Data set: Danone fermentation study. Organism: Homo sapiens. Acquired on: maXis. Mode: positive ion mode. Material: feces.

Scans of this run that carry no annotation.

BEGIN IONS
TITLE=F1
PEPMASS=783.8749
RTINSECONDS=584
81.0309 7
87.0438 17
99.0817 5
115.0728 5
117.0920 4
175.1321 6
233.1710 4
258.1648 4
389.2503 4
438.2815 5
445.2308 3
447.2910 6
496.8363 4
505.3448 5
525.3546 6
525.8500 4
554.3793 5
621.4243 6
679.4600 5
735.4957 7
737.5441 4
738.5067 4
780.5698 5
781.2010 6
781.5475 19
781.8784 18
782.2193 23
783.8713 100
END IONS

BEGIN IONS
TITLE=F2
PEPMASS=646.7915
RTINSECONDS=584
81.0304 16
99.0796 15
101.0701 12
117.0898 45
175.1314 18
185.1183 9
186.1250 25
215.1454 18
233.1788 9
235.1603 10
244.1634 13
247.8288 24
267.1771 34
273.1877 20
286.8591 10
302.2088 11
305.8694 22
313.1992 9
325.2177 9
337.1039 100
380.2443 9
409.2682 11
438.2870 11
447.2961 16
561.3559 9
621.4130 9
641.1099 11
646.7963 11
END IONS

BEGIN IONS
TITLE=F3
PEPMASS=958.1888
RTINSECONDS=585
87.0451 10
115.0718 11
117.0890 15
157.1207 12
175.1345 15
177.1210 8
233.1777 8
273.1917 7
291.2125 16
337.0992 8
389.2440 12
447.2905 28
503.3185 10
505.3289 21
621.4225 12
679.4634 29
737.4980 32
795.5308 24
853.5960 29
911.6314 9
912.6273 8
955.7005 13
956.2087 14
958.1872 100
END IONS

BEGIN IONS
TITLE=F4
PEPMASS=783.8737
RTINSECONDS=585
87.0442 7
99.0814 4
117.0895 4
145.0827 3
197.1155 3
229.1455 3
233.1742 5
247.8308 3
342.2203 3
380.2544 4
409.2713 4
438.2854 6
447.2978 6
467.3171 5
467.8058 4
496.3250 5
525.3524 5
554.8708 4
563.3602 3
679.4584 4
737.4906 3
776.5488 4
780.8995 3
781.2079 4
781.5430 14
781.8899 22
782.2129 24
783.8760 100
END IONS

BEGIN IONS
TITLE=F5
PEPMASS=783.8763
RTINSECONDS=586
87.0425 3
99.0797 3
117.0898 7
175.1306 3
186.1299 4
233.1752 3
305.8773 3
311.2109 3
409.2651 3
441.3135 3
447.2865 4
496.3271 3
496.8343 4
525.3466 4
525.8560 4
563.3671 3
612.9130 3
737.5050 6
780.5632 3
781.1995 6
781.4511 3
781.5437 8
781.7709 3
781.8906 12
782.2247 13
783.8726 100
END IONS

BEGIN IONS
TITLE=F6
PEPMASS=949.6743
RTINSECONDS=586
87.0451 19
99.0815 21
101.0982 34
115.0757 26
117.0896 77
175.1321 71
215.1605 23
233.1747 23
244.1688 43
273.1898 34
291.2125 29
302.2074 38
302.7078 22
331.2290 33
331.7293 18
371.2425 19
389.2547 40
447.2854 33
505.3385 30
563.3756 24
621.4145 28
679.4681 37
737.5136 24
795.5414 19
945.6461 100
946.1475 93
946.6467 90
947.1538 37
END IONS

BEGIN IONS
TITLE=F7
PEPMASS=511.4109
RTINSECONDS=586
99.0828 5
142.9386 35
144.9308 6
172.0669 4
190.9996 4
205.1035 4
226.2104 8
227.1418 22
228.1486 8
249.0677 4
254.2412 15
281.2964 7
282.2776 17
283.2825 11
299.3171 4
311.1662 6
343.0545 4
369.2273 6
407.1285 4
420.2399 4
437.2379 4
459.3863 4
470.9364 5
495.4015 6
508.3210 4
509.2513 8
509.5053 18
511.4105 100
END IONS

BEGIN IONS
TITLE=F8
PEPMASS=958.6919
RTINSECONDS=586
81.0321 4
99.0793 8
101.0941 4
117.0910 7
157.1233 4
175.1322 10
215.1447 5
233.1735 6
291.2130 5
389.2540 8
447.2908 10
505.3368 8
563.3832 8
564.3890 5
621.4225 7
679.4625 14
680.4664 5
737.4991 14
738.5095 8
795.5362 7
853.5826 11
854.5945 5
955.7063 10
956.2236 7
956.6988 8
956.9959 6
957.1706 10
958.6906 100
END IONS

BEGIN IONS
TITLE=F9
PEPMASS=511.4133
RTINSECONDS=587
89.0608 8
90.9771 5
129.9787 6
142.9395 100
144.9390 6
157.1091 5
213.2484 6
218.1772 7
227.1337 23
239.1495 7
253.2657 6
254.2465 23
271.2591 6
282.2758 26
299.3076 6
311.1577 8
327.1946 8
337.1101 6
357.3065 7
450.8015 5
452.3486 7
479.2561 5
494.4569 8
509.2607 9
509.3337 9
509.4702 7
509.5076 18
511.4126 55
END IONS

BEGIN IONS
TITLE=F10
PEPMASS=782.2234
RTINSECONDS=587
87.0444 14
99.0785 14
101.0975 17
115.0731 13
117.0920 12
157.1214 13
175.1337 30
302.2072 15
380.2505 14
409.2768 14
409.7726 17
438.2946 20
447.2924 20
496.3338 25
505.3340 26
525.8490 22
563.3703 22
583.4005 12
612.4153 14
621.4227 14
641.4362 20
679.4581 18
680.4760 14
699.9775 15
737.4951 21
779.5496 20
780.5161 14
782.2224 100
END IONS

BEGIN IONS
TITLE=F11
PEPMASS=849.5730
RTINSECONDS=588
87.0431 5
88.0481 4
157.1237 10
233.1637 4
264.8463 8
299.9273 4
337.1076 4
365.1397 4
511.2297 5
675.9642 5
677.5103 10
678.5118 11
679.5142 5
805.5206 5
807.9979 20
808.9760 4
826.5716 8
827.0586 6
827.5872 6
835.9096 5
845.5783 9
846.0905 8
846.5836 8
846.9141 8
847.0892 17
847.5920 27
847.6900 7
849.5789 100
END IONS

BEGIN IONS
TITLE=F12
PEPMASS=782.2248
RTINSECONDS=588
99.0805 32
117.0916 31
233.1728 27
273.1877 38
286.8589 22
325.2179 29
351.2293 23
389.2462 30
409.2664 25
438.2994 26
447.2885 25
467.3083 38
467.8036 24
496.3282 25
496.8375 21
554.3703 27
583.8935 23
612.4159 21
621.4224 20
679.4571 31
680.4651 22
737.4986 45
779.5277 46
780.6436 24
782.2240 100
END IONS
